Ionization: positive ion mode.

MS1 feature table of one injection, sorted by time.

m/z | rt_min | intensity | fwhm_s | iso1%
610.641 | 15.33 | 1.4e1 | 2 | -
609.622 | 15.33 | 1.2e1 | 3 | -
286.908 | 15.34 | 2.2e1 | 4 | -
496.490 | 15.34 | 2.1e1 | 7 | -
581.576 | 15.34 | 1.9e1 | 7 | -
224.992 | 15.34 | 1.8e1 | 4 | -
114.017 | 15.35 | 2.9e1 | 27 | -
523.519 | 15.35 | 1.5e1 | 8 | -
650.667 | 15.35 | 1.5e1 | 3 | -
511.513 | 15.35 | 1.3e1 | 6 | -
500.521 | 15.35 | 8.1e0 | 7 | -
534.501 | 15.36 | 2.8e1 | 4 | -
562.536 | 15.36 | 2.6e1 | 5 | -
662.659 | 15.36 | 2.1e1 | 4 | -
715.198 | 15.36 | 1.9e1 | 4 | -
927.231 | 15.36 | 1.6e1 | 5 | -
578.561 | 15.36 | 2.1e1 | 3 | -
113.970 | 15.36 | 1.7e1 | 3 | -
619.613 | 15.36 | 1.4e1 | 6 | -
102.513 | 15.36 | 1.2e1 | 4 | -
497.491 | 15.36 | 7.1e0 | 5 | -
634.628 | 15.37 | 2.9e1 | 6 | -
538.538 | 15.37 | 2.8e1 | 7 | -
553.548 | 15.37 | 1.7e1 | 10 | -
589.553 | 15.37 | 1.2e1 | 5 | -
565.546 | 15.38 | 2.0e1 | 5 | -
595.620 | 15.38 | 1.2e1 | 5 | -
578.572 | 15.39 | 3.3e1 | 6 | -
618.592 | 15.39 | 2.0e1 | 8 | -
244.893 | 15.39 | 1.7e1 | 3 | -
676.681 | 15.39 | 1.5e1 | 5 | -
637.314 | 15.39 | 1.2e1 | 3 | -
545.463 | 15.39 | 7.1e0 | 4 | -
141.959 | 15.40 | 3.4e1 | 5 | -
138.983 | 15.40 | 3.2e1 | 5 | -
629.602 | 15.40 | 9.1e0 | 4 | -
534.510 | 15.41 | 2.5e1 | 7 | -
546.516 | 15.41 | 1.9e1 | 9 | -
480.457 | 15.41 | 1.8e1 | 4 | -
246.882 | 15.41 | 9.1e0 | 3 | -
101.965 | 15.41 | 8.1e0 | 4 | -
576.562 | 15.42 | 3.7e1 | 5 | -
552.555 | 15.42 | 3.3e1 | 10 | -
256.914 | 15.42 | 2.1e1 | 2 | -
183.966 | 15.42 | 1.7e1 | 7 | -
535.519 | 15.42 | 1.5e1 | 3 | -
607.599 | 15.42 | 1.1e1 | 4 | -
125.973 | 15.42 | 1.0e1 | 5 | -
313.912 | 15.42 | 2.2e1 | 8 | -
679.642 | 15.42 | 6.4e0 | 5 | -
165.995 | 15.43 | 3.5e1 | 15 | -
128.955 | 15.43 | 7.1e0 | 7 | -
574.535 | 15.44 | 2.3e1 | 5 | -
109.518 | 15.44 | 1.2e1 | 7 | -
136.020 | 15.44 | 8.1e0 | 7 | -
716.203 | 15.44 | 7.1e0 | 4 | -
551.528 | 15.45 | 1.7e1 | 7 | -
112.094 | 15.45 | 1.0e1 | 5 | -
171.148 | 15.45 | 7.1e0 | 3 | -
566.562 | 15.46 | 3.4e1 | 5 | -
648.642 | 15.46 | 1.9e1 | 6 | -
575.527 | 15.46 | 1.6e1 | 11 | -
603.578 | 15.46 | 1.3e1 | 3 | -
621.627 | 15.46 | 1.2e1 | 5 | -
505.280 | 15.46 | 1.0e1 | 4 | -
178.996 | 15.47 | 1.5e1 | 4 | -
700.661 | 15.47 | 9.1e0 | 4 | -
111.282 | 15.47 | 7.1e0 | 6 | -
145.957 | 15.47 | 3.5e1 | 12 | -
618.609 | 15.47 | 2.7e1 | 6 | -
594.604 | 15.47 | 2.5e1 | 7 | -
540.552 | 15.47 | 2.4e1 | 3 | -
568.582 | 15.47 | 2.1e1 | 8 | -
653.671 | 15.47 | 9.1e0 | 6 | -
634.636 | 15.48 | 2.7e1 | 4 | -
100.962 | 15.48 | 2.0e1 | 4 | -
207.016 | 15.48 | 8.6e0 | 5 | -
105.954 | 15.48 | 8.1e0 | 8 | -
101.010 | 15.49 | 3.1e1 | 8 | -
522.510 | 15.49 | 2.5e1 | 6 | -
602.560 | 15.49 | 2.2e1 | 3 | -
537.529 | 15.49 | 1.9e1 | 5 | -
644.622 | 15.49 | 1.5e1 | 4 | -
112.972 | 15.49 | 9.1e0 | 4 | -
157.081 | 15.49 | 6.1e0 | 4 | -
510.501 | 15.50 | 2.5e1 | 4 | -
114.020 | 15.50 | 2.1e1 | 10 | -
588.563 | 15.50 | 2.1e1 | 3 | -
630.591 | 15.50 | 1.6e1 | 4 | -
100.967 | 15.50 | 1.6e1 | 4 | -
513.536 | 15.50 | 1.1e1 | 6 | -
673.604 | 15.50 | 7.2e0 | 6 | -
632.625 | 15.51 | 2.1e1 | 6 | -
688.668 | 15.51 | 1.3e1 | 4 | -
586.530 | 15.51 | 1.2e1 | 5 | -
635.673 | 15.51 | 1.1e1 | 5 | -
300.893 | 15.51 | 8.1e0 | 4 | -
520.502 | 15.52 | 2.1e1 | 7 | -
583.622 | 15.52 | 1.0e1 | 3 | -
702.710 | 15.52 | 6.6e0 | 6 | -
